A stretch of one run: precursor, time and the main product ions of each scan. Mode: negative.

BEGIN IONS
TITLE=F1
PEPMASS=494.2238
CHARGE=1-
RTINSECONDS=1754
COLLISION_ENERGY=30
61.9883 999
59.0140 266
135.9716 261
467.6805 234
302.2154 223
END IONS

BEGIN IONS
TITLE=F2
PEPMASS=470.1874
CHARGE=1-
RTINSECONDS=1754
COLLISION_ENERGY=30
61.9884 999
97.9453 268
94.9390 246
185.1154 244
196.2456 231
END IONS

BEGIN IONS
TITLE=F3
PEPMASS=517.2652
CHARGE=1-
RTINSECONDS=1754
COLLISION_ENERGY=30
61.9884 999
59.0140 735
158.9765 690
100.9343 556
93.0561 526
82.9070 487
492.7173 468
END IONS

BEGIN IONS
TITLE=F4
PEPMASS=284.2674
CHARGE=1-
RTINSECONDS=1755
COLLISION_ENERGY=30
284.2681 999
59.0139 199
84.0379 106
81.0110 94
END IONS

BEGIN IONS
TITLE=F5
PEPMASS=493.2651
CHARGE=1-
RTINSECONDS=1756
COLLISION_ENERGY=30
61.9882 999
59.0140 669
58.9675 336
223.8661 330
63.0904 321
END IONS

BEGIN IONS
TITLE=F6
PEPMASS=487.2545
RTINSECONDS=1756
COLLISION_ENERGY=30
59.0138 999
466.2543 675
61.9881 665
112.9859 659
282.7064 536
213.0018 535
END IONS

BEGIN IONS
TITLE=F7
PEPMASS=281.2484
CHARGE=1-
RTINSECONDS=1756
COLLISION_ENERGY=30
281.2486 999
281.1829 8
281.3301 7
281.1409 6
281.3119 5
END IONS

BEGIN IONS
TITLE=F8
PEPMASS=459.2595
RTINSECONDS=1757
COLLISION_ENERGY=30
59.0137 999
61.9885 457
110.1542 409
229.4632 382
118.6090 371
64.3087 348
57.3233 332
182.2918 327
207.2954 327
END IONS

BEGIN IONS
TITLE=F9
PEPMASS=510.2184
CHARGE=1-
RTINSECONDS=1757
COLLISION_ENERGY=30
61.9880 999
165.5198 252
64.0848 239
82.4888 223
176.6607 210
214.6734 203
55.8012 194
57.8337 186
116.9805 181
END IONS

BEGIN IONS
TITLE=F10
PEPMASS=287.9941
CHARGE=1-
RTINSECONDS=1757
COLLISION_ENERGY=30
59.0137 999
227.9742 90
227.1644 86
235.0958 82
END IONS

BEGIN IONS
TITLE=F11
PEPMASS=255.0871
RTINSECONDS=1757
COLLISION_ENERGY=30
255.2322 999
255.1962 139
255.2603 8
END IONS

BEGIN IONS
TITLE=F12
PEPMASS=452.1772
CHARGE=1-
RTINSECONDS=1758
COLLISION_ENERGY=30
61.9884 999
259.9758 221
63.0940 214
82.9086 206
END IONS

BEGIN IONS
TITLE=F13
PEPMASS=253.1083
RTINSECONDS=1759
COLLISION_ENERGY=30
209.1553 999
237.8430 234
END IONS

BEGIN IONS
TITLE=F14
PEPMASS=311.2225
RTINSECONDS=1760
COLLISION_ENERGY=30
311.2208 999
76.0728 469
END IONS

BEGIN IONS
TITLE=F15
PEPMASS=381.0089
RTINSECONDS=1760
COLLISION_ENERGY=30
217.0028 999
61.9884 335
57.0346 164
378.2668 148
163.8364 140
61.9281 139
END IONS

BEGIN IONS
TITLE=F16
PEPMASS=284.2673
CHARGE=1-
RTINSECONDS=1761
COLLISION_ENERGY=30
284.2671 999
59.0140 95
99.0456 94
132.8299 88
132.0185 81
END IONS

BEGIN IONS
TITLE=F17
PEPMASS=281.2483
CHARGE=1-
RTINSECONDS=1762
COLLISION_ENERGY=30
281.2485 999
281.1826 10
281.1409 8
281.3302 6
281.3116 6
END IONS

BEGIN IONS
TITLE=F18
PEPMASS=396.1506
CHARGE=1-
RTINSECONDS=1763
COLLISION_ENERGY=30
61.9883 999
128.1689 306
386.2983 264
111.9194 258
END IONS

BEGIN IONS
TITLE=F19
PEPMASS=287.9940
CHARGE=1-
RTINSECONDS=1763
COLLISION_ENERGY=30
59.0137 999
83.9907 119
249.4580 113
101.1984 110
64.9290 103
END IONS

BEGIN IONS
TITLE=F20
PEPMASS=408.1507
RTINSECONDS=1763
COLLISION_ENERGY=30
61.9883 999
347.3407 211
146.0672 205
57.9798 202
END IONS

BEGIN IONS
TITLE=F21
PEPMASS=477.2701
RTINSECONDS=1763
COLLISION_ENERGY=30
59.0139 999
97.0660 465
61.9882 354
391.0034 337
100.9344 280
END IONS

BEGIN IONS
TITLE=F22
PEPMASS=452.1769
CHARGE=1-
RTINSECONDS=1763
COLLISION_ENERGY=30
61.9881 999
93.3728 175
53.3274 160
74.8664 158
90.7208 158
83.7519 154
98.9804 153
100.3784 145
END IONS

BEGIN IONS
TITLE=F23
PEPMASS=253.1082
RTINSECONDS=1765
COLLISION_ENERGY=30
209.1554 999
237.9858 322
55.9697 289
END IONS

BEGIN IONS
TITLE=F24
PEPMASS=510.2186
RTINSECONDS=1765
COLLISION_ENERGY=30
61.9883 999
81.4882 174
245.2118 168
357.0354 153
130.7991 147
END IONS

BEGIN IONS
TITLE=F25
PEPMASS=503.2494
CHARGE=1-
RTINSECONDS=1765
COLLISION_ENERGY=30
59.0139 999
76.3730 558
389.6661 543
262.0884 543
145.4441 507
94.5218 491
292.4853 483
101.6695 466
73.7058 460
END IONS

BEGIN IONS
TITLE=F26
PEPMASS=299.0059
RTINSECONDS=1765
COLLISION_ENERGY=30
217.0025 999
59.0138 187
87.0088 165
96.9695 94
END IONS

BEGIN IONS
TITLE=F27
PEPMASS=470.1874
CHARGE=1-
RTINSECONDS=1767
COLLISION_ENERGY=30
61.9882 999
65.6499 196
64.9994 184
60.5249 183
167.5862 179
410.1051 176
78.4456 175
138.6513 158
END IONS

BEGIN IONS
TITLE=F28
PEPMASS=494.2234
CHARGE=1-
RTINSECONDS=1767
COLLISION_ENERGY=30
61.9883 999
270.2997 167
234.1743 164
317.1644 156
END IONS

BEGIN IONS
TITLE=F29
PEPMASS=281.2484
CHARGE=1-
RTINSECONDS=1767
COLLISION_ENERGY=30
281.2486 999
281.1828 7
281.3300 7
281.3120 6
281.1702 5
END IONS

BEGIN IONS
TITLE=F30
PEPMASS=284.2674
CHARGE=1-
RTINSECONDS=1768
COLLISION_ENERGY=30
284.2672 999
59.0138 92
94.9360 89
109.1303 88
END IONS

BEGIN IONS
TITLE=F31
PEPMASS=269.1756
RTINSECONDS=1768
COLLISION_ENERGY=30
269.1791 999
143.0719 771
END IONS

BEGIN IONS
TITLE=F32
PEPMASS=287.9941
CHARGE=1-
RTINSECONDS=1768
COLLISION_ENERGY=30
59.0138 999
196.8241 115
96.0785 106
227.9749 103
END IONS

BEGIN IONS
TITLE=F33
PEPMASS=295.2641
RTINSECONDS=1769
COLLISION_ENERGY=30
295.2631 999
95.4937 114
END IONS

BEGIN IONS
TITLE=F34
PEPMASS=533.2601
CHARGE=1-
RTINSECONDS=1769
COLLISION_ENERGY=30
61.9881 999
59.0139 766
242.0300 541
226.0085 536
410.6639 495
98.9357 477
END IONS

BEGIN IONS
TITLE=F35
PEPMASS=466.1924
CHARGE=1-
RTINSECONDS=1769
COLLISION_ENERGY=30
61.9881 999
330.3316 230
316.1893 225
432.9310 206
END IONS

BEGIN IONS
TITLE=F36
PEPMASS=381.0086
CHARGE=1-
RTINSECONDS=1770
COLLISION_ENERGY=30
217.0033 999
61.9883 279
185.9288 182
357.0954 174
305.7450 142
END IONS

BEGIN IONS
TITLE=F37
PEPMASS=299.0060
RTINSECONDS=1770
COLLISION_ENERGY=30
217.0024 999
59.0138 231
87.0088 103
END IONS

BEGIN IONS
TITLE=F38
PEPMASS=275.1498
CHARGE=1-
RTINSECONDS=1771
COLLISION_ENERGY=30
275.1522 999
59.0138 768
143.0711 630
106.1436 331
END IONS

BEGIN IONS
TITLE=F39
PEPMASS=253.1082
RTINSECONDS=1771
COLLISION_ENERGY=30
209.1551 999
53.9702 278
150.0962 264
END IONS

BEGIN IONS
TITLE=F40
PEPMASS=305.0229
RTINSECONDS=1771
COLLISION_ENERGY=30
59.0137 999
141.0173 874
142.1463 225
297.9224 223
END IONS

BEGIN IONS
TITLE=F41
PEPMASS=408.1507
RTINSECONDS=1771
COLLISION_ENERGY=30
61.9882 999
106.4493 239
111.2740 228
319.8668 214
61.9849 196
END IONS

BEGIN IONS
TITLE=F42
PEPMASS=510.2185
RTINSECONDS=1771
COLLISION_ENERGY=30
61.9883 999
124.9292 200
336.8756 191
489.8303 185
END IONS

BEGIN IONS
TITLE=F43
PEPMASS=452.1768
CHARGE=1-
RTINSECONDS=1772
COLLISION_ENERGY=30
61.9882 999
70.8546 179
165.6506 175
137.6438 170
177.6840 157
END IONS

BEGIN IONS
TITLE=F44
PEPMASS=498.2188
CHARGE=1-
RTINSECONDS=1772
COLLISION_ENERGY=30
61.9882 999
458.7844 219
61.5143 214
END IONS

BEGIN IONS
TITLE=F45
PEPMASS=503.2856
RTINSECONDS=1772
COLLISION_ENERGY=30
59.0138 999
61.9880 677
222.1176 647
120.0345 596
461.6775 524
100.9506 490
END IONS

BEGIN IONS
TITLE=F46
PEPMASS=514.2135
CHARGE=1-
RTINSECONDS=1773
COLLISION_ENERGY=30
61.9882 999
120.9667 311
147.1743 308
160.8938 304
392.0228 293
94.0176 285
177.0471 281
199.7737 279
89.0311 266
END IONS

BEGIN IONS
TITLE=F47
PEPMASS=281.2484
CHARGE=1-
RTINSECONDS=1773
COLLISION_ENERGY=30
281.2485 999
281.1828 9
281.3308 8
281.1407 7
END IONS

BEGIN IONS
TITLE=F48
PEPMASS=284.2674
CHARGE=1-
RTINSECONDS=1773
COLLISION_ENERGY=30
284.2685 999
113.7968 118
END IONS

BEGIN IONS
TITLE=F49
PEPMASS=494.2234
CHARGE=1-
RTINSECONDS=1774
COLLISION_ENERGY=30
61.9883 999
91.6407 213
182.9992 186
73.8464 169
END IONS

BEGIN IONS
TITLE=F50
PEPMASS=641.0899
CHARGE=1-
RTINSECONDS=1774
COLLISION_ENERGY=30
79.2816 999
158.9755 906
75.2231 892
282.2638 722
END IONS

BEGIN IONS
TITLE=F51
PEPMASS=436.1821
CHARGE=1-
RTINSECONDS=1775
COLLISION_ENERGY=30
61.9882 999
147.6389 206
96.3372 188
72.7051 188
62.4286 185
END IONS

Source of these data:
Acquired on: Thermo Orbitrap ID-X Tribrid
Study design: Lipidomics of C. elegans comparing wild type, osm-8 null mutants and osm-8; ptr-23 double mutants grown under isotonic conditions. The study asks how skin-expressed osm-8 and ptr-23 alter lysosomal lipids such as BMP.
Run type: pooled QC
Method: negative mode lipidomics, C18
Sample: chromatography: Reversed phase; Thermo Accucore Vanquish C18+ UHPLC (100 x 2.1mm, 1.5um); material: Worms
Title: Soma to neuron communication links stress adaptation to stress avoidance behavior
